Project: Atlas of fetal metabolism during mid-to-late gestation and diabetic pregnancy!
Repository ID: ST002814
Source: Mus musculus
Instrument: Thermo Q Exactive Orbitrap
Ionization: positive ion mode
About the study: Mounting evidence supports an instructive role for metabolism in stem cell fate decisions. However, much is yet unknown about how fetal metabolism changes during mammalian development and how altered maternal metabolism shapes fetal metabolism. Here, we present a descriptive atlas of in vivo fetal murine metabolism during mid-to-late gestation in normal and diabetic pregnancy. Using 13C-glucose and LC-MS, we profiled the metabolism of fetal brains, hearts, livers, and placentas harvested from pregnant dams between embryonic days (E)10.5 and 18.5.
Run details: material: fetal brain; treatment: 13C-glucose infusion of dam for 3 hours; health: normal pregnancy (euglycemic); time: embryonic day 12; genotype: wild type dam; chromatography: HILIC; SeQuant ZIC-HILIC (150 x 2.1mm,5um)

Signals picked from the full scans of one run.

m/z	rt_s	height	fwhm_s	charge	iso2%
257.0842	253	2.6e4	19	-	-
212.1388	253	2.2e4	39	-	-
281.1395	253	2.0e4	16	-	-
210.1129	253	1.1e4	20	-	-
119.0703	256	1.1e5	26	-	-
302.1239	256	9.0e4	19	-	-
159.0624	256	7.7e4	23	-	-
138.0840	256	7.3e4	26	-	-
158.0810	256	6.9e4	118	-	-
195.0877	256	3.4e4	128	-	-
298.1661	256	3.3e4	13	-	-
254.1396	256	2.8e4	19	-	-
269.0737	256	1.8e4	16	-	-
171.0997	256	1.4e4	74	-	-
200.1278	259	8.0e4	45	-	-
231.1075	259	7.8e4	33	-	-
176.0915	259	5.3e4	39	-	-
299.1623	259	2.7e4	20	-	-
132.0959	262	1.4e5	20	-	-
212.1273	262	1.1e5	58	-	-
212.1051	262	1.0e5	26	-	-
268.1747	262	8.7e4	20	-	-
212.0636	262	6.4e4	39	-	-
212.1116	262	6.3e4	20	-	-
129.1023	262	6.3e4	17	-	-
118.0500	262	5.0e4	23	-	-
215.0940	262	4.9e4	128	-	-
132.0940	262	4.3e4	26	-	-
363.0885	262	3.2e4	36	-	-
253.1287	262	3.0e4	42	-	-
148.0965	262	2.9e4	39	-	-
104.0823	262	1.4e4	17	-	-
168.0764	266	1.4e5	32	1	-
206.1170	266	1.3e5	35	-	-
132.0868	266	1.3e5	13	-	-
222.1071	266	1.3e5	32	-	-
240.1086	266	1.0e5	32	-	-
298.1852	266	8.5e4	23	-	-
186.0869	266	6.7e4	29	-	-
132.0807	266	5.9e4	29	-	-
132.0916	266	5.2e4	19	-	-
601.3327	266	4.1e4	42	1	-
307.0925	266	3.7e4	26	-	-
166.0972	266	2.8e4	39	-	-
350.1436	266	2.8e4	26	-	-
161.0918	266	2.6e4	23	-	-
144.1203	266	2.3e4	17	-	-
113.0541	266	2.2e4	26	-	-
438.1952	266	2.2e4	20	-	-
617.1777	266	1.9e4	20	-	-
163.0863	266	1.8e4	13	-	-
165.0859	269	1.2e5	23	-	-
200.2371	269	1.2e5	39	-	-
133.0989	269	9.4e4	39	-	-
204.1021	269	8.4e4	38	-	-
173.1281	269	5.8e4	51	-	-
111.0554	269	5.7e4	249	-	-
146.0598	269	5.6e4	20	-	-
136.0755	269	5.5e4	26	-	-
87.1002	269	5.4e4	29	-	-
256.0961	269	4.9e4	32	-	-
258.0940	269	3.7e4	32	-	-
206.1085	269	3.4e4	19	-	-
210.0786	269	3.2e4	20	-	-
175.9986	269	3.1e4	13	-	-
147.1014	269	2.3e4	112	-	-
353.2013	269	2.1e4	26	-	-
74.0970	269	2.0e4	99	-	-
217.0678	272	2.2e5	32	-	-
231.0735	272	2.1e5	29	-	-
370.2326	272	1.8e5	32	1	-
192.0651	272	1.6e5	26	-	-
200.1758	272	1.6e5	19	-	-
204.0991	272	1.1e5	26	-	-
420.1785	272	8.4e4	26	-	-
159.0275	272	7.7e4	32	-	-
198.0869	272	6.2e4	29	-	-
350.1911	272	6.0e4	26	-	-
197.1127	272	5.3e4	16	-	-
190.0820	272	5.1e4	19	-	-
244.0891	272	4.5e4	29	-	-
197.9807	272	3.9e4	20	-	-
132.0566	272	3.6e4	19	-	-
387.0853	272	3.0e4	20	-	-
184.0580	272	2.8e4	26	-	-
413.3722	272	2.6e4	23	-	-
213.1227	276	2.2e5	86	1	-
132.0847	276	2.0e5	35	-	-
205.0468	276	1.2e5	29	-	-
187.1075	276	1.1e5	26	-	-
145.0493	276	9.7e4	38	-	-
241.0790	276	9.4e4	32	-	-
205.1341	276	7.5e4	23	-	-
342.3105	276	6.4e4	35	-	-
206.1682	276	5.9e4	26	-	-
514.3106	276	5.4e4	32	-	-
122.0690	276	5.1e4	22	-	-
76.0762	276	4.8e4	23	-	-
206.1451	276	4.6e4	19	-	-
121.0371	276	4.2e4	16	-	-
131.0532	276	3.0e4	19	-	-
366.2107	276	2.8e4	13	-	-
110.0715	276	1.9e4	84	-	-
186.1122	279	2.0e5	32	-	-
130.0497	279	1.5e5	48	-	-
207.1263	279	8.4e4	26	-	-
102.0664	279	7.8e4	25	-	-
132.1219	279	6.0e4	29	-	-
100.1115	279	5.2e4	29	-	-
413.1403	279	3.2e4	23	-	-
747.2674	279	3.0e4	23	-	-
329.0042	279	2.7e4	140	-	-
204.1101	282	2.0e5	39	-	-
204.1070	282	1.5e5	35	-	-
204.1413	282	1.5e5	35	-	-
204.0819	282	1.3e5	35	-	-
211.0685	282	1.3e5	28	-	-
164.0915	282	8.2e4	73	-	-
209.0681	282	8.2e4	51	-	-
320.1806	282	6.6e4	22	-	-
133.1077	282	5.1e4	35	-	-
121.1073	282	5.0e4	19	-	-
205.0857	282	4.9e4	35	-	-
126.0775	282	4.7e4	23	-	-
676.2062	282	4.6e4	38	-	-
147.0559	282	4.1e4	23	-	-
176.0655	282	3.8e4	29	-	-
292.1491	282	2.9e4	28	-	-
118.0760	285	1.6e5	31	-	-
392.1472	285	9.4e4	28	-	-
102.0908	285	7.6e4	35	-	-
204.1442	285	7.6e4	26	-	-
286.0960	285	6.4e4	16	-	-
150.0511	285	6.3e4	25	-	-
206.0883	285	5.9e4	32	-	-
106.0864	285	3.0e4	95	-	-
132.1175	288	2.2e5	42	-	-
193.0944	288	1.4e5	74	-	-
217.1177	288	7.9e4	38	-	-
151.0552	288	5.5e4	31	-	-
382.1994	288	4.6e4	140	-	-
445.1634	288	4.2e4	80	-	-
172.0599	288	3.2e4	28	-	-
206.0952	291	2.1e5	35	-	-
321.2011	291	2.1e5	19	1	-
132.1067	291	1.9e5	45	-	-
150.0774	291	1.7e5	25	-	-
132.1056	291	1.7e5	45	-	-
323.2076	291	1.0e5	16	-	-
150.0401	291	4.7e4	22	-	-
155.0447	291	4.7e4	37	-	-
388.1889	291	4.5e4	31	-	-
102.0553	291	4.0e4	38	-	-
150.0328	291	3.7e4	25	-	-
248.1900	291	3.1e4	16	-	-
252.1619	294	1.2e5	28	-	-
151.0576	294	1.0e5	25	-	-
257.0735	294	2.9e4	25	-	-
176.1391	298	1.3e5	31	-	-
106.0500	298	4.8e4	28	-	-
85.0262	298	3.8e4	48	-	-
150.0806	298	3.5e4	34	-	-
153.0675	298	3.4e4	28	-	-
416.0268	298	2.7e4	42	-	-
150.0096	301	1.4e5	25	-	-
243.0525	301	1.1e5	19	-	-
119.0162	301	7.1e4	22	-	-
288.1909	301	6.9e4	28	-	-
227.0633	301	3.8e4	28	-	-
201.0860	301	3.6e4	35	-	-
268.1030	301	3.5e4	25	-	-
252.1182	301	3.0e4	19	-	-
363.1409	301	2.9e4	19	-	-
409.1858	304	1.7e5	22	1	-
176.1279	304	1.1e5	28	-	-
136.0423	304	5.2e4	22	-	-
205.0183	304	4.8e4	15	-	-
154.0716	304	4.3e4	34	-	-
269.0872	304	4.3e4	31	-	-
375.2013	304	4.0e4	19	-	-
248.1692	304	3.3e4	73	-	-
212.1792	304	3.3e4	12	-	-
205.1068	304	3.3e4	19	-	-
443.2274	304	2.9e4	19	-	-
158.1537	304	2.3e4	60	-	-
139.0499	307	1.2e5	28	-	-
146.0598	307	1.0e5	28	-	-
132.0653	307	7.9e4	19	-	-
114.0550	307	5.4e4	28	-	-
423.1819	307	5.1e4	207	-	-
251.1957	307	4.4e4	15	-	-
308.1595	307	4.1e4	15	-	-
207.1587	307	3.1e4	79	-	-
380.1903	307	2.3e4	73	-	-
339.0580	307	2.0e4	19	-	-
118.0539	310	1.8e5	28	-	-
184.0713	310	1.4e5	25	-	-
144.0805	310	5.6e4	25	-	-
159.0913	310	4.8e4	25	-	-
199.0633	310	3.7e4	25	-	-
322.0517	310	3.6e4	22	-	-
205.1741	310	3.6e4	16	-	-
404.9839	310	3.2e4	28	-	-
428.0794	310	3.0e4	13	-	-
170.0597	310	3.0e4	19	-	-
406.1806	310	3.0e4	31	-	-
74.0606	310	3.0e4	44	-	-
734.5643	310	2.9e4	41	-	-
129.0658	310	2.7e4	35	-	-
134.0786	310	2.6e4	29	-	-
200.9747	310	2.5e4	25	-	-
456.1023	310	2.3e4	32	-	-
208.0915	310	2.2e4	16	-	-
242.1574	310	2.2e4	60	-	-
784.5801	310	2.1e4	25	-	-
616.0713	310	2.0e4	29	-	-
101.0599	310	1.5e4	25	-	-
261.1438	313	1.6e5	28	-	-
295.1281	313	1.3e5	28	1	-
445.0596	313	6.3e4	25	-	-
412.1388	313	3.1e4	19	-	-
261.0840	313	2.8e4	19	-	-
119.0703	313	2.6e4	25	-	-
645.1034	313	2.2e4	12	-	-
656.1459	313	2.1e4	19	-	-
434.3330	313	1.8e4	42	-	-
759.5690	313	1.8e4	35	-	-
249.0300	313	1.5e4	22	-	-
155.1064	313	1.4e4	35	-	-
326.0110	313	1.2e4	16	-	-
401.0962	316	2.2e5	19	1	-
194.0479	316	1.8e5	25	1	-
245.0156	316	9.2e4	31	-	-
239.0076	316	8.0e4	22	-	-
279.0289	316	7.7e4	19	-	-
162.1121	316	7.7e4	38	-	-
371.1568	316	7.4e4	19	-	-
245.1602	316	6.8e4	31	-	-
327.0071	316	6.5e4	38	-	-
301.0105	316	6.5e4	25	-	-
616.1747	316	6.3e4	63	1	-
232.0939	316	4.2e4	12	-	-
158.0809	316	3.9e4	47	-	-
538.0947	316	3.4e4	25	-	-
501.0547	316	3.1e4	12	-	-
512.0983	316	3.0e4	16	-	-
192.0499	316	3.0e4	25	-	-
244.0743	316	2.4e4	16	-	-
483.1180	316	2.3e4	13	-	-
354.2838	316	2.3e4	35	-	-
224.1851	316	2.1e4	60	-	-
382.0916	316	2.0e4	16	-	-
786.5971	316	2.0e4	29	-	-
234.0967	316	1.8e4	32	-	-
838.1997	316	1.7e4	16	-	-
308.0901	316	1.4e4	38	-	-
348.1409	319	6.2e4	16	-	-
147.0761	319	4.7e4	47	-	-
197.0580	319	3.1e4	22	-	-
144.0653	319	3.0e4	70	-	-
266.1228	319	2.8e4	26	-	-
206.0662	319	2.3e4	42	-	-
104.0991	319	2.1e4	38	-	-
243.1368	319	1.6e4	29	-	-
215.1385	319	1.5e4	32	-	-
113.0599	319	1.4e4	35	-	-
212.1114	322	8.8e4	29	-	-
158.0445	322	7.2e4	26	-	-
278.1338	322	4.4e4	22	-	-
359.1836	322	4.3e4	22	-	-
164.0665	322	3.9e4	70	-	-
455.1795	322	3.0e4	19	-	-
134.1343	322	2.9e4	22	-	-
154.9899	322	2.7e4	38	-	-
142.0860	322	2.4e4	38	-	-
171.1375	322	2.4e4	35	-	-
193.1332	322	2.3e4	60	-	-
401.2468	322	2.3e4	44	-	-
196.0800	322	2.3e4	63	-	-
246.1331	322	1.8e4	42	-	-
104.0435	322	1.8e4	35	-	-
437.0418	322	1.8e4	19	-	-
282.0824	322	1.7e4	19	-	-
214.1189	322	1.5e4	23	-	-
148.1442	322	1.4e4	16	-	-
198.1122	322	1.4e4	32	-	-
192.0863	322	1.3e4	22	-	-
218.1017	322	1.2e4	19	-	-
212.1051	326	1.4e5	54	-	-
222.0967	326	1.2e5	32	1	-
292.1495	326	1.1e5	19	-	-
212.1030	326	9.6e4	63	-	-
224.1124	326	9.4e4	29	-	-
204.0863	326	7.8e4	38	-	-
216.0975	326	6.8e4	26	-	-
197.0530	326	5.6e4	29	-	-
396.1074	326	4.4e4	19	-	-
212.0518	326	4.3e4	45	-	-
422.1039	326	3.9e4	16	-	-
212.0752	326	3.2e4	32	-	-
258.1188	326	2.9e4	26	-	-
127.0501	326	2.3e4	23	-	-
325.1596	326	2.3e4	29	-	-
238.1278	326	2.2e4	29	-	-
104.0423	326	2.2e4	41	-	-
238.0740	326	2.0e4	19	-	-
213.1320	326	1.4e4	29	-	-
281.1124	326	1.2e4	19	-	-
186.1486	326	1.1e4	26	-	-
212.0618	329	1.7e5	38	1	-
217.0677	329	1.3e5	29	1	17
212.0152	329	9.1e4	60	-	-
312.1643	329	5.6e4	23	-	-
330.1303	329	4.4e4	13	-	-
218.1134	329	3.5e4	26	-	-
212.1366	329	3.5e4	60	-	-
212.0780	329	3.2e4	26	-	-
188.1278	329	3.2e4	60	-	-
182.1020	329	2.4e4	19	-	-
188.0914	329	2.1e4	35	-	-
457.1893	329	2.0e4	22	-	-
186.0758	329	1.8e4	32	-	-
100.0396	329	1.7e4	23	-	-
213.1592	329	1.5e4	23	-	-
226.1068	329	1.5e4	38	-	-
156.1017	329	1.4e4	29	-	-
378.1319	332	2.2e5	26	1	-
356.2169	332	1.6e5	23	1	-
212.1758	332	1.6e5	42	-	-
212.0840	332	1.4e5	63	-	-
212.0861	332	1.2e5	39	-	-
118.0947	332	5.6e4	13	-	-
212.1163	332	5.0e4	29	-	-
212.1082	332	4.7e4	57	-	-
339.1753	332	4.3e4	23	-	-
400.1138	332	3.9e4	26	-	-
155.0101	332	3.5e4	23	-	-
500.2955	332	3.3e4	23	-	-
191.1103	332	3.2e4	44	-	-
166.1071	332	3.2e4	54	-	-
277.0846	332	3.0e4	23	-	-
196.0632	332	2.7e4	23	-	-
272.0884	332	2.7e4	19	-	-
177.0866	332	2.5e4	26	-	-
244.1174	332	2.3e4	45	-	-
172.0365	332	2.2e4	16	-	-
104.0594	332	2.2e4	32	-	-
482.1534	332	2.1e4	23	-	-
266.0740	332	2.1e4	26	-	-
288.2021	332	1.9e4	23	-	-
187.0574	332	1.9e4	19	-	-
130.1257	332	1.9e4	16	-	-
422.1820	332	1.7e4	20	-	-
384.1784	332	1.7e4	19	-	-
74.0970	332	1.7e4	35	-	-
435.2069	332	1.6e4	29	-	-
452.3204	332	1.3e4	16	-	-
430.2529	332	1.3e4	16	-	-
81.0452	332	1.2e4	45	-	-
280.1616	332	1.0e4	26	-	-
217.0815	332	9.9e3	20	-	-
171.1200	332	9.1e3	16	-	-
194.1019	335	1.7e5	26	1	23
267.0580	335	1.6e5	23	-	-
212.1291	335	1.6e5	35	-	-
341.1730	335	9.2e4	20	-	-
212.0577	335	8.2e4	26	-	-
352.1703	335	8.1e4	16	-	-
244.1108	335	5.0e4	23	-	-
733.2533	335	3.9e4	23	1	-
195.0876	335	3.8e4	67	-	-
245.0763	335	3.0e4	20	-	-
244.0789	335	2.9e4	26	-	-
84.0813	335	2.7e4	26	-	-
174.9975	335	2.2e4	29	-	-
130.1026	335	2.2e4	13	-	-
274.1754	335	2.1e4	38	-	-
304.1492	335	1.9e4	23	-	-
478.1449	335	1.7e4	23	-	-
373.1365	335	1.5e4	20	-	-
200.1212	335	1.4e4	20	-	-
448.0845	335	1.4e4	26	-	-
121.0318	335	1.3e4	16	-	-
283.0318	335	1.3e4	13	-	-
154.0495	335	1.2e4	19	-	-
235.0920	339	5.5e4	23	-	-
269.1348	339	3.9e4	13	-	-
162.0498	339	3.4e4	16	-	-
171.0893	339	3.4e4	26	-	-
168.0685	339	3.3e4	67	-	-
252.1182	339	2.1e4	16	-	-
146.1649	339	1.5e4	29	-	-
222.1080	339	1.5e4	16	-	-
233.0416	339	1.2e4	16	-	-
368.2166	339	1.2e4	16	-	-
415.2095	339	1.1e4	23	-	-
116.0365	342	1.3e5	13	-	-
257.0736	342	8.8e4	26	-	-
216.1225	342	8.6e4	26	-	-
273.0476	342	4.0e4	26	-	-
